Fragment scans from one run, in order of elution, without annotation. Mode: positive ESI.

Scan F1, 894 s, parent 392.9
112.7 <9>
113.6 <6>
148.9 <100>
149.8 <48>
150.8 <5>
166.6 <17>
167.7 <10>
168.6 <5>
221.6 <3>
257.3 <4>
260.1 <22>
260.7 <23>
261.4 <44>
262.5 <9>
278.7 <49>
279.6 <66>
280.7 <16>
347.5 <5>

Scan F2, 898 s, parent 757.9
238.0 <2>
266.8 <15>
280.8 <10>
282.5 <6>
284.4 <4>
296.7 <2>
297.5 <3>
298.4 <100>
312.4 <2>
324.9 <4>
340.4 <3>
354.7 <2>
358.4 <23>
414.8 <6>
428.8 <40>
502.7 <43>
757.6 <4>

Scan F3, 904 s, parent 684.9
238.7 <4>
354.7 <13>
355.9 <5>
358.4 <22>
359.5 <8>
386.5 <6>
428.8 <100>
429.7 <52>
444.5 <3>
460.2 <3>
461.4 <3>
650.8 <4>
666.5 <6>
683.1 <2>
684.7 <12>

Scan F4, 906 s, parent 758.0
265.0 <3>
266.8 <15>
268.7 <2>
282.5 <7>
297.4 <7>
298.4 <100>
312.6 <3>
325.0 <2>
354.7 <3>
358.3 <22>
414.8 <5>
428.7 <54>
502.6 <61>
574.9 <4>
677.3 <2>
699.3 <2>
740.6 <3>
758.0 <4>

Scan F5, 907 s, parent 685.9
266.9 <3>
269.8 <4>
270.7 <3>
354.7 <14>
355.8 <13>
356.9 <6>
358.4 <27>
359.5 <11>
360.4 <14>
386.3 <3>
428.8 <100>
429.8 <87>
430.8 <82>
444.8 <3>
446.7 <5>
651.5 <5>
667.4 <11>
685.9 <17>

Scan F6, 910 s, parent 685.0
284.6 <3>
354.8 <15>
355.7 <7>
357.9 <7>
358.5 <7>
359.4 <10>
428.8 <100>
429.8 <55>
444.7 <7>
460.6 <4>
666.4 <9>
683.1 <10>
684.9 <14>

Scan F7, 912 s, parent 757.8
266.7 <6>
280.8 <6>
282.8 <3>
284.2 <3>
295.2 <2>
298.4 <100>
312.7 <6>
342.3 <3>
354.6 <3>
358.4 <29>
414.6 <4>
428.6 <34>
460.8 <7>
502.7 <49>
553.6 <2>
668.4 <3>
740.3 <3>
758.0 <2>

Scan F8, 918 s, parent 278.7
85.7 <9>
122.7 <8>
136.7 <9>
148.9 <28>
166.5 <28>
200.8 <8>
202.4 <10>
204.5 <100>
220.6 <6>
222.5 <6>
241.9 <3>
242.8 <8>
252.7 <7>
259.4 <10>
260.8 <18>
261.8 <7>
263.6 <7>
278.7 <27>

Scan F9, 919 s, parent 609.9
220.9 <4>
238.5 <10>
266.7 <3>
282.5 <3>
284.5 <10>
297.9 <2>
298.5 <27>
349.3 <2>
354.7 <100>
370.7 <6>
371.5 <3>
488.9 <4>
535.4 <5>
549.3 <2>
576.9 <9>
592.7 <15>
595.9 <3>
609.9 <29>

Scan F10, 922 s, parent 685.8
285.7 <3>
294.9 <2>
354.8 <13>
355.9 <9>
357.0 <6>
358.4 <22>
359.3 <14>
360.4 <2>
372.4 <2>
428.8 <74>
429.8 <100>
430.7 <30>
446.5 <7>
667.5 <11>
678.8 <3>
684.2 <23>
685.9 <7>

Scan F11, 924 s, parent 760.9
280.8 <16>
282.2 <15>
283.7 <11>
298.5 <74>
299.5 <30>
300.5 <40>
301.5 <12>
356.7 <11>
358.3 <11>
428.7 <22>
429.7 <13>
430.8 <43>
431.8 <12>
502.7 <31>
503.8 <33>
504.7 <100>
505.7 <26>
742.5 <24>

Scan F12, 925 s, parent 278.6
94.9 <6>
135.7 <9>
148.7 <40>
166.7 <14>
168.8 <6>
174.5 <11>
180.4 <5>
202.7 <4>
204.5 <100>
220.7 <9>
232.9 <15>
242.4 <9>
245.3 <4>
249.5 <6>
260.7 <58>
261.8 <13>
263.4 <18>
278.9 <79>

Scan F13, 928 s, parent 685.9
225.7 <3>
239.3 <5>
354.8 <5>
355.7 <6>
356.8 <4>
358.5 <25>
359.5 <10>
360.4 <10>
428.8 <55>
429.8 <100>
430.8 <54>
444.7 <4>
445.7 <5>
446.9 <4>
461.5 <4>
667.6 <7>
684.0 <4>
685.8 <9>

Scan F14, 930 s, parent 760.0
280.9 <12>
282.0 <9>
297.8 <9>
298.6 <100>
299.5 <42>
300.4 <26>
358.6 <23>
360.6 <10>
415.8 <6>
428.8 <33>
429.7 <39>
430.7 <16>
502.8 <49>
503.7 <61>
504.7 <44>
741.6 <19>
742.6 <8>
759.8 <16>

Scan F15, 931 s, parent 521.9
283.4 <4>
287.8 <4>
297.5 <12>
331.7 <2>
333.6 <6>
348.9 <2>
349.6 <3>
350.9 <6>
351.5 <5>
365.3 <5>
377.7 <2>
394.8 <12>
395.6 <57>
408.9 <8>
409.6 <100>
483.1 <2>
502.7 <3>
521.6 <12>

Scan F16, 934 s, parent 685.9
354.8 <10>
355.8 <6>
356.8 <12>
358.5 <18>
359.6 <15>
360.5 <13>
387.4 <4>
428.8 <64>
429.8 <100>
430.8 <77>
445.7 <3>
446.8 <2>
667.3 <7>
668.5 <3>
685.9 <21>

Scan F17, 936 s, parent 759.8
266.9 <11>
281.0 <11>
282.0 <10>
282.6 <9>
297.8 <21>
298.6 <100>
299.6 <58>
300.5 <19>
354.8 <9>
358.4 <17>
359.6 <8>
428.7 <35>
429.8 <52>
430.7 <12>
502.8 <64>
503.8 <87>
504.7 <25>
741.6 <18>

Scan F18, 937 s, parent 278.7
112.4 <6>
122.8 <5>
135.8 <6>
148.9 <17>
165.7 <19>
166.6 <34>
204.6 <69>
219.1 <10>
238.5 <5>
242.2 <6>
250.6 <8>
260.0 <14>
260.9 <31>
261.6 <10>
263.3 <7>
264.5 <9>
266.6 <5>
278.8 <100>

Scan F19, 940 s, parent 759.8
280.8 <17>
281.9 <7>
283.7 <9>
284.6 <9>
298.5 <92>
299.5 <35>
300.5 <18>
358.4 <17>
359.5 <8>
360.5 <9>
428.7 <26>
429.8 <38>
430.8 <16>
445.8 <7>
502.8 <54>
503.7 <100>
504.7 <29>
741.6 <20>

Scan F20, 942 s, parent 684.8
238.8 <2>
354.8 <6>
355.8 <6>
357.7 <3>
358.5 <18>
359.5 <10>
428.0 <2>
428.8 <100>
429.8 <47>
444.8 <4>
446.0 <4>
666.5 <4>
685.0 <17>

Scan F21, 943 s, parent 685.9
285.4 <5>
298.5 <5>
354.8 <9>
355.8 <13>
357.3 <4>
358.4 <31>
359.4 <12>
360.5 <15>
371.6 <6>
428.8 <81>
429.8 <100>
430.8 <77>
444.6 <6>
445.8 <4>
446.8 <8>
641.0 <3>
667.0 <5>
686.1 <22>

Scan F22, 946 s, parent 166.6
74.7 <4>
96.8 <4>
119.7 <25>
120.7 <10>
134.5 <10>
138.7 <9>
148.7 <53>
149.8 <4>
152.6 <5>
166.8 <100>

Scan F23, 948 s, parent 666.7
324.7 <26>
535.9 <25>
564.8 <64>
622.6 <22>
623.9 <100>
660.4 <34>
666.7 <81>

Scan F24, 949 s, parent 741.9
477.3 <5>
552.8 <2>
606.6 <10>
610.2 <6>
619.8 <13>
625.0 <4>
628.2 <2>
632.9 <11>
648.0 <5>
669.2 <6>
706.8 <3>
710.4 <3>
719.3 <19>
723.8 <7>
725.4 <4>
741.9 <100>

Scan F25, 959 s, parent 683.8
284.5 <3>
298.5 <2>
354.8 <11>
357.6 <3>
358.4 <23>
370.6 <2>
428.1 <4>
428.8 <100>
444.7 <3>
683.8 <6>

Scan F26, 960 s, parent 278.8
112.8 <6>
134.1 <5>
142.6 <19>
146.8 <4>
148.9 <22>
165.8 <8>
166.7 <73>
198.5 <7>
204.4 <100>
220.9 <3>
226.8 <7>
232.8 <5>
233.9 <11>
241.9 <5>
258.6 <9>
259.6 <3>
260.8 <27>
278.8 <12>

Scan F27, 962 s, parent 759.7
266.7 <10>
280.8 <13>
281.9 <8>
282.8 <6>
298.5 <100>
299.5 <61>
300.4 <10>
344.7 <6>
358.5 <23>
359.6 <10>
360.5 <10>
428.8 <43>
429.7 <49>
430.7 <10>
502.7 <54>
503.7 <83>
504.8 <14>
741.4 <18>

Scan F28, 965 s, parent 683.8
284.8 <3>
325.0 <2>
354.7 <23>
357.8 <5>
358.5 <27>
428.7 <100>
444.6 <7>
446.4 <2>
675.5 <4>
683.8 <8>

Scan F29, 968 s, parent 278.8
85.7 <3>
136.0 <4>
148.9 <42>
166.6 <45>
203.9 <9>
204.5 <100>
232.7 <4>
234.8 <5>
243.2 <6>
249.9 <4>
260.3 <25>
261.5 <4>
266.5 <8>
278.8 <29>

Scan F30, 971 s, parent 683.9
354.7 <15>
357.7 <3>
358.4 <31>
428.1 <3>
428.7 <100>
444.6 <4>
683.7 <15>

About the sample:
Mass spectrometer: LCQ Advantage
Preparation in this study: Culture extracts fractionated into seven fractions (A-G), each run in triplicate; LC-MS/MS on an LCQ Advantage ion trap.
Sample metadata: treatment: untreated; run type: medium control
Study: Biofilm inhibitor taurolithocholic acid alters colony morphology, specialized metabolism, and virulence of Pseudomonas aeruginosa
